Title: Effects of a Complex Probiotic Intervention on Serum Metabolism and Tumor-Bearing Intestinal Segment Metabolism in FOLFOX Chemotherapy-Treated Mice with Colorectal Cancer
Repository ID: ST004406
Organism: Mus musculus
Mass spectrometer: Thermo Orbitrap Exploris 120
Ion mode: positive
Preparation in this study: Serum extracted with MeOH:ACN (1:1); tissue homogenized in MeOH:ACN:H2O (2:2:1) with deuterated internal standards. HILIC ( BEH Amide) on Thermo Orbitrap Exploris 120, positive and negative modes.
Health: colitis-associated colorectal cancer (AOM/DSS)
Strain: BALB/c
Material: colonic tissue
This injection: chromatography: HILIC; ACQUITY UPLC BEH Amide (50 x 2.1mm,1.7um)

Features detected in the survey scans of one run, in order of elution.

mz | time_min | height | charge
762.272 | 3.70 | 2.9e6 | -
619.196 | 3.70 | 1.3e6 | -
124.998 | 3.70 | 9.6e5 | -
71.073 | 3.70 | 8.8e5 | -
98.983 | 3.70 | 6.0e5 | -
189.098 | 3.70 | 5.6e5 | -
483.187 | 3.72 | 4.1e6 | -
501.197 | 3.72 | 3.9e6 | -
282.096 | 3.72 | 3.3e6 | -
262.103 | 3.72 | 2.6e6 | -
283.111 | 3.72 | 2.4e6 | -
189.123 | 3.72 | 1.1e6 | -
521.143 | 3.72 | 1.1e6 | -
522.203 | 3.72 | 1.1e6 | -
98.986 | 3.72 | 7.5e5 | -
160.107 | 3.72 | 6.9e5 | -
225.100 | 3.72 | 5.9e5 | -
166.064 | 3.72 | 5.7e5 | -
517.130 | 3.73 | 3.8e6 | -
361.088 | 3.73 | 3.2e6 | -
176.092 | 3.73 | 2.8e6 | -
264.040 | 3.73 | 2.3e6 | -
274.188 | 3.73 | 2.2e6 | -
449.127 | 3.73 | 1.9e6 | -
404.131 | 3.73 | 1.7e6 | -
266.076 | 3.73 | 1.5e6 | -
384.065 | 3.73 | 1.5e6 | -
386.120 | 3.73 | 1.2e6 | -
282.050 | 3.73 | 1.1e6 | -
286.150 | 3.73 | 9.4e5 | -
227.081 | 3.73 | 5.7e5 | -
198.085 | 3.74 | 1.9e6 | -
473.166 | 3.74 | 1.3e6 | -
302.145 | 3.74 | 1.1e6 | -
977.498 | 3.74 | 9.2e5 | -
244.094 | 3.74 | 7.9e5 | -
480.156 | 3.74 | 7.8e5 | -
304.161 | 3.75 | 3.9e6 | -
176.103 | 3.75 | 3.9e6 | 1
254.019 | 3.75 | 3.4e6 | -
195.003 | 3.75 | 3.2e6 | -
198.052 | 3.75 | 3.1e6 | -
481.152 | 3.75 | 2.9e6 | -
240.087 | 3.75 | 2.7e6 | -
153.071 | 3.75 | 2.7e6 | -
89.055 | 3.75 | 2.3e6 | -
497.065 | 3.75 | 2.1e6 | -
159.076 | 3.75 | 1.6e6 | -
336.705 | 3.75 | 9.3e5 | 2
299.160 | 3.75 | 8.4e5 | -
668.318 | 3.75 | 8.2e5 | -
320.036 | 3.75 | 7.1e5 | -
149.057 | 3.75 | 6.9e5 | -
703.575 | 3.75 | 6.4e5 | -
223.107 | 3.75 | 6.4e5 | -
672.404 | 3.75 | 6.1e5 | -
250.129 | 3.75 | 4.2e5 | -
365.105 | 3.75 | 4.1e5 | -
176.992 | 3.75 | 3.7e5 | -
217.155 | 3.75 | 3.6e5 | -
203.114 | 3.75 | 3.3e5 | -
104.109 | 3.75 | 2.6e5 | -
429.062 | 3.76 | 2.0e6 | -
107.065 | 3.76 | 1.3e6 | -
375.199 | 3.76 | 1.2e6 | -
334.663 | 3.76 | 1.0e6 | 2
276.001 | 3.76 | 8.5e5 | -
435.076 | 3.76 | 7.0e5 | -
666.101 | 3.76 | 6.8e5 | -
407.080 | 3.76 | 6.6e5 | -
302.208 | 3.76 | 5.8e5 | -
190.107 | 3.76 | 5.7e5 | -
620.080 | 3.76 | 4.6e5 | -
261.144 | 3.76 | 4.5e5 | -
432.257 | 3.76 | 4.5e5 | -
153.077 | 3.76 | 3.7e5 | -
549.281 | 3.76 | 3.7e5 | -
442.277 | 3.76 | 2.9e5 | -
317.083 | 3.76 | 2.8e5 | -
215.139 | 3.77 | 2.2e6 | -
361.059 | 3.77 | 2.0e6 | -
198.038 | 3.77 | 1.8e6 | -
367.073 | 3.77 | 1.2e6 | -
219.134 | 3.77 | 1.1e6 | -
578.305 | 3.77 | 9.9e5 | -
383.041 | 3.77 | 8.6e5 | -
290.135 | 3.77 | 7.9e5 | -
214.059 | 3.77 | 7.4e5 | -
290.161 | 3.77 | 6.8e5 | -
389.055 | 3.77 | 6.5e5 | -
198.112 | 3.77 | 6.4e5 | -
451.044 | 3.77 | 6.3e5 | -
598.097 | 3.77 | 5.7e5 | -
207.998 | 3.77 | 5.2e5 | -
289.139 | 3.77 | 5.0e5 | -
317.218 | 3.77 | 4.8e5 | -
345.106 | 3.77 | 4.6e5 | -
270.119 | 3.77 | 4.4e5 | -
307.150 | 3.77 | 3.9e5 | -
440.250 | 3.77 | 3.5e5 | -
295.132 | 3.77 | 3.4e5 | -
786.165 | 3.77 | 2.9e5 | -
169.058 | 3.77 | 2.7e5 | -
112.087 | 3.78 | 2.8e6 | 1
242.115 | 3.78 | 1.7e6 | -
225.207 | 3.78 | 1.2e6 | 1
372.142 | 3.78 | 1.1e6 | -
385.129 | 3.78 | 9.3e5 | -
229.154 | 3.78 | 6.6e5 | -
329.132 | 3.78 | 6.4e5 | -
157.061 | 3.78 | 6.3e5 | -
212.103 | 3.78 | 5.5e5 | -
371.240 | 3.78 | 4.9e5 | -
181.085 | 3.78 | 4.8e5 | -
281.107 | 3.78 | 4.7e5 | -
255.145 | 3.78 | 4.0e5 | -
284.135 | 3.78 | 3.8e5 | -
402.246 | 3.78 | 3.8e5 | -
345.224 | 3.78 | 3.5e5 | -
191.040 | 3.78 | 2.7e5 | -
317.193 | 3.79 | 3.6e6 | 1
246.181 | 3.79 | 2.5e6 | -
170.092 | 3.79 | 1.9e6 | 1
347.044 | 3.79 | 1.5e6 | -
284.161 | 3.79 | 1.2e6 | 1
203.139 | 3.79 | 1.1e6 | -
249.108 | 3.79 | 1.1e6 | -
120.065 | 3.79 | 9.9e5 | -
369.026 | 3.79 | 8.3e5 | -
234.123 | 3.79 | 8.3e5 | -
201.087 | 3.79 | 8.1e5 | -
246.145 | 3.79 | 7.8e5 | -
148.079 | 3.79 | 7.5e5 | -
213.098 | 3.79 | 6.7e5 | -
202.107 | 3.79 | 5.3e5 | -
193.126 | 3.79 | 5.2e5 | -
446.236 | 3.79 | 4.4e5 | -
353.058 | 3.79 | 4.3e5 | -
186.123 | 3.79 | 4.2e5 | -
227.114 | 3.79 | 4.1e5 | -
363.018 | 3.79 | 3.3e5 | -
435.112 | 3.79 | 3.1e5 | -
244.130 | 3.79 | 3.1e5 | -
177.024 | 3.79 | 2.7e5 | -
333.028 | 3.80 | 2.7e6 | 1
276.144 | 3.80 | 2.4e6 | -
132.102 | 3.80 | 1.9e6 | -
88.039 | 3.80 | 1.2e6 | -
255.134 | 3.80 | 9.1e5 | -
193.982 | 3.80 | 9.0e5 | -
231.134 | 3.80 | 8.2e5 | -
447.725 | 3.80 | 8.0e5 | 2
349.002 | 3.80 | 6.6e5 | -
116.034 | 3.80 | 5.8e5 | -
370.984 | 3.80 | 5.1e5 | -
129.066 | 3.80 | 4.4e5 | -
288.130 | 3.80 | 3.4e5 | -
369.214 | 3.80 | 3.3e5 | -
126.102 | 3.80 | 3.3e5 | -
328.057 | 3.80 | 3.1e5 | -
524.047 | 3.80 | 3.1e5 | -
95.060 | 3.80 | 3.0e5 | -
147.113 | 3.80 | 2.8e5 | -
327.011 | 3.80 | 2.6e5 | -
114.066 | 3.81 | 2.5e6 | 1
376.993 | 3.81 | 1.8e6 | -
359.007 | 3.81 | 1.7e6 | -
309.145 | 3.81 | 1.7e6 | 1
104.071 | 3.81 | 8.1e5 | -
332.146 | 3.81 | 5.4e5 | -
532.013 | 3.81 | 5.4e5 | -
510.031 | 3.81 | 5.0e5 | -
123.055 | 3.81 | 4.0e5 | -
187.108 | 3.81 | 3.9e5 | -
537.278 | 3.81 | 3.8e5 | -
208.118 | 3.81 | 3.8e5 | -
311.033 | 3.81 | 3.7e5 | -
288.228 | 3.81 | 3.4e5 | -
553.995 | 3.81 | 3.3e5 | -
119.118 | 3.81 | 3.0e5 | -
301.151 | 3.81 | 2.9e5 | -
74.024 | 3.81 | 2.8e5 | -
236.149 | 3.81 | 2.7e5 | -
289.052 | 3.81 | 2.6e5 | -
134.081 | 3.83 | 3.6e6 | 1
116.070 | 3.83 | 2.5e6 | -
314.171 | 3.83 | 1.6e6 | 1
336.165 | 3.83 | 1.2e6 | -
74.096 | 3.83 | 9.5e5 | -
378.990 | 3.83 | 9.1e5 | -
252.073 | 3.83 | 8.6e5 | -
534.144 | 3.83 | 8.3e5 | -
176.066 | 3.83 | 5.1e5 | -
358.126 | 3.83 | 3.9e5 | -
245.124 | 3.83 | 3.5e5 | -
392.967 | 3.83 | 2.7e5 | -
273.145 | 3.83 | 2.7e5 | -
271.165 | 3.84 | 1.9e6 | -
174.087 | 3.84 | 1.9e6 | 1
357.213 | 3.84 | 8.0e5 | -
128.071 | 3.84 | 6.9e5 | -
740.877 | 3.84 | 5.6e5 | 2
133.080 | 3.84 | 4.4e5 | -
220.072 | 3.84 | 4.2e5 | -
98.060 | 3.84 | 3.9e5 | -
323.144 | 3.84 | 3.7e5 | -
161.092 | 3.84 | 3.4e5 | -
345.127 | 3.84 | 3.4e5 | -
231.098 | 3.84 | 3.3e5 | -
162.076 | 3.85 | 2.6e6 | -
299.160 | 3.85 | 1.5e6 | 1
175.108 | 3.85 | 1.3e6 | -
324.097 | 3.85 | 1.2e6 | -
158.081 | 3.85 | 6.1e5 | -
416.225 | 3.85 | 3.9e5 | -
218.139 | 3.85 | 3.7e5 | -
387.140 | 3.85 | 3.3e5 | -
178.993 | 3.85 | 2.7e5 | -
220.118 | 3.86 | 3.3e6 | -
331.209 | 3.86 | 2.0e6 | 1
156.102 | 3.86 | 1.7e6 | -
199.990 | 3.86 | 1.1e6 | -
280.035 | 3.86 | 8.4e5 | -
487.263 | 3.86 | 8.0e5 | -
303.130 | 3.86 | 6.4e5 | -
258.144 | 3.86 | 5.9e5 | -
352.055 | 3.86 | 5.6e5 | -
389.214 | 3.86 | 4.9e5 | -
441.155 | 3.86 | 4.6e5 | -
215.964 | 3.86 | 3.6e5 | -
291.076 | 3.86 | 3.0e5 | -
144.065 | 3.86 | 2.6e5 | -
140.118 | 3.86 | 2.6e5 | -
219.097 | 3.87 | 2.5e6 | 1
402.210 | 3.87 | 2.5e6 | 1
175.119 | 3.87 | 2.4e6 | 1
295.165 | 3.87 | 1.5e6 | -
330.073 | 3.87 | 1.4e6 | 1
266.123 | 3.87 | 1.4e6 | 1
171.149 | 3.87 | 1.2e6 | -
91.050 | 3.87 | 1.0e6 | -
270.145 | 3.87 | 6.7e5 | -
157.083 | 3.87 | 5.7e5 | -
156.149 | 3.87 | 4.7e5 | -
148.097 | 3.87 | 4.5e5 | -
181.028 | 3.87 | 4.4e5 | -
245.150 | 3.87 | 4.3e5 | -
288.106 | 3.87 | 4.1e5 | -
235.129 | 3.87 | 3.5e5 | -
370.052 | 3.87 | 3.5e5 | -
374.037 | 3.87 | 3.4e5 | -
310.087 | 3.87 | 3.3e5 | -
164.082 | 3.87 | 3.2e5 | -
346.047 | 3.87 | 2.9e5 | -
72.081 | 3.88 | 2.1e6 | 1
348.070 | 3.88 | 1.7e6 | 1
146.165 | 3.88 | 1.6e6 | 1
89.107 | 3.88 | 1.3e6 | -
276.156 | 3.88 | 9.8e5 | -
401.215 | 3.88 | 5.8e5 | -
172.072 | 3.88 | 5.0e5 | -
129.102 | 3.88 | 4.5e5 | -
107.967 | 3.88 | 3.2e5 | -
417.246 | 3.88 | 2.6e5 | -
272.172 | 3.89 | 2.3e6 | 1
200.032 | 3.89 | 1.1e6 | -
316.187 | 3.89 | 4.5e5 | -
296.160 | 3.89 | 4.0e5 | -
128.953 | 3.89 | 3.0e5 | -
192.098 | 3.89 | 2.9e5 | -
74.060 | 3.89 | 2.8e5 | -
195.113 | 3.89 | 2.7e5 | -
256.094 | 3.91 | 2.7e6 | 1
272.161 | 3.91 | 9.6e5 | -
536.112 | 3.91 | 7.7e5 | -
313.176 | 3.91 | 3.3e5 | -
304.017 | 3.92 | 2.6e6 | -
235.092 | 3.92 | 1.3e6 | -
269.150 | 3.92 | 1.2e6 | -
319.991 | 3.92 | 8.5e5 | -
316.150 | 3.92 | 7.7e5 | -
325.999 | 3.92 | 4.4e5 | -
563.064 | 3.92 | 3.9e5 | -
302.146 | 3.92 | 3.3e5 | -
324.181 | 3.92 | 3.1e5 | -
276.119 | 3.93 | 2.8e6 | 1
243.109 | 3.93 | 2.2e6 | -
205.118 | 3.93 | 1.9e6 | -
298.009 | 3.93 | 1.1e6 | -
217.082 | 3.93 | 1.0e6 | -
389.178 | 3.93 | 8.3e5 | -
242.042 | 3.93 | 7.2e5 | -
298.101 | 3.93 | 6.8e5 | -
541.081 | 3.93 | 5.4e5 | -
519.099 | 3.93 | 5.1e5 | -
284.086 | 3.93 | 4.2e5 | -
188.092 | 3.93 | 3.9e5 | -
403.230 | 3.93 | 3.9e5 | -
218.077 | 3.93 | 3.8e5 | -
377.215 | 3.93 | 3.7e5 | -
173.021 | 3.93 | 3.6e5 | -
247.129 | 3.93 | 3.4e5 | -
314.075 | 3.93 | 3.1e5 | -
221.077 | 3.93 | 2.9e5 | -
70.065 | 3.93 | 2.9e5 | -
84.081 | 3.93 | 2.9e5 | -
255.156 | 3.93 | 2.6e5 | -
241.129 | 3.94 | 3.7e6 | 1
323.102 | 3.94 | 1.2e6 | -
165.051 | 3.94 | 9.3e5 | -
331.111 | 3.94 | 8.9e5 | -
272.124 | 3.94 | 7.9e5 | -
262.103 | 3.94 | 7.9e5 | -
110.071 | 3.94 | 7.5e5 | -
309.129 | 3.94 | 6.9e5 | -
343.234 | 3.94 | 6.0e5 | -
342.166 | 3.94 | 4.6e5 | -
244.140 | 3.94 | 3.5e5 | -
381.213 | 3.94 | 3.4e5 | -
312.192 | 3.94 | 3.2e5 | -
598.306 | 3.94 | 3.1e5 | 2
177.033 | 3.95 | 3.2e6 | 1
345.084 | 3.95 | 2.8e6 | 1
355.092 | 3.95 | 2.5e6 | 1
423.043 | 3.95 | 2.2e6 | -
249.119 | 3.95 | 1.5e6 | -
349.100 | 3.95 | 1.1e6 | -
417.210 | 3.95 | 1.1e6 | -
361.058 | 3.95 | 9.7e5 | -
300.155 | 3.95 | 8.8e5 | 1
322.070 | 3.95 | 8.3e5 | -
122.081 | 3.95 | 7.7e5 | -
377.074 | 3.95 | 7.2e5 | -
343.209 | 3.95 | 7.1e5 | -
286.139 | 3.95 | 6.7e5 | -
367.066 | 3.95 | 6.0e5 | -
391.194 | 3.95 | 5.8e5 | -
222.097 | 3.95 | 4.9e5 | -
140.002 | 3.95 | 4.9e5 | -
338.145 | 3.95 | 4.2e5 | -
351.097 | 3.95 | 4.0e5 | -
347.204 | 3.95 | 3.6e5 | -
411.745 | 3.95 | 3.6e5 | 2
341.182 | 3.95 | 3.4e5 | -
228.027 | 3.95 | 3.4e5 | -
389.048 | 3.95 | 2.9e5 | -
826.443 | 3.95 | 2.8e5 | -
205.082 | 3.96 | 3.9e6 | 1
430.704 | 3.96 | 2.3e6 | 2
447.220 | 3.96 | 1.8e6 | -
303.177 | 3.96 | 1.7e6 | -
229.118 | 3.96 | 1.1e6 | -
303.130 | 3.96 | 1.1e6 | -
302.135 | 3.96 | 1.0e6 | -
209.128 | 3.96 | 9.0e5 | -
271.104 | 3.96 | 8.0e5 | -
262.176 | 3.96 | 8.0e5 | -
367.198 | 3.96 | 7.1e5 | 1
288.065 | 3.96 | 4.9e5 | -
285.145 | 3.96 | 4.5e5 | -
329.171 | 3.96 | 4.2e5 | -
191.139 | 3.96 | 3.8e5 | -
191.102 | 3.96 | 3.4e5 | -
222.644 | 3.96 | 3.3e5 | -
210.133 | 3.96 | 3.2e5 | -
311.180 | 3.96 | 3.2e5 | -
188.055 | 3.96 | 3.2e5 | -
411.224 | 3.96 | 3.1e5 | -
280.139 | 3.96 | 2.9e5 | -
142.938 | 3.97 | 1.5e6 | -
336.087 | 3.97 | 8.7e5 | -
247.094 | 3.97 | 8.2e5 | -
164.045 | 3.97 | 5.3e5 | -
387.153 | 3.97 | 4.5e5 | -
412.113 | 3.97 | 3.7e5 | -
245.125 | 3.97 | 2.9e5 | -
132.066 | 3.97 | 2.7e5 | -
707.998 | 4.00 | 1.9e6 | -
230.995 | 4.00 | 1.1e6 | -
575.977 | 4.00 | 3.4e5 | -
248.022 | 4.01 | 3.2e6 | -
593.004 | 4.01 | 2.0e6 | -
363.016 | 4.01 | 2.0e6 | -
478.010 | 4.01 | 1.6e6 | -
937.985 | 4.01 | 1.2e6 | -
822.991 | 4.01 | 7.6e5 | -
709.994 | 4.01 | 5.1e5 | -
595.000 | 4.01 | 4.5e5 | -
480.005 | 4.01 | 2.8e5 | -
460.983 | 4.01 | 2.6e5 | -
565.138 | 4.02 | 1.7e6 | 1
144.982 | 4.03 | 1.3e6 | -
137.983 | 4.03 | 5.6e5 | -
521.101 | 4.03 | 4.4e5 | -
142.938 | 4.04 | 1.3e6 | -
278.862 | 4.04 | 7.4e5 | -
158.912 | 4.04 | 6.1e5 | -
412.113 | 4.04 | 5.0e5 | -
204.087 | 4.04 | 4.8e5 | -
177.123 | 4.05 | 2.6e6 | 1
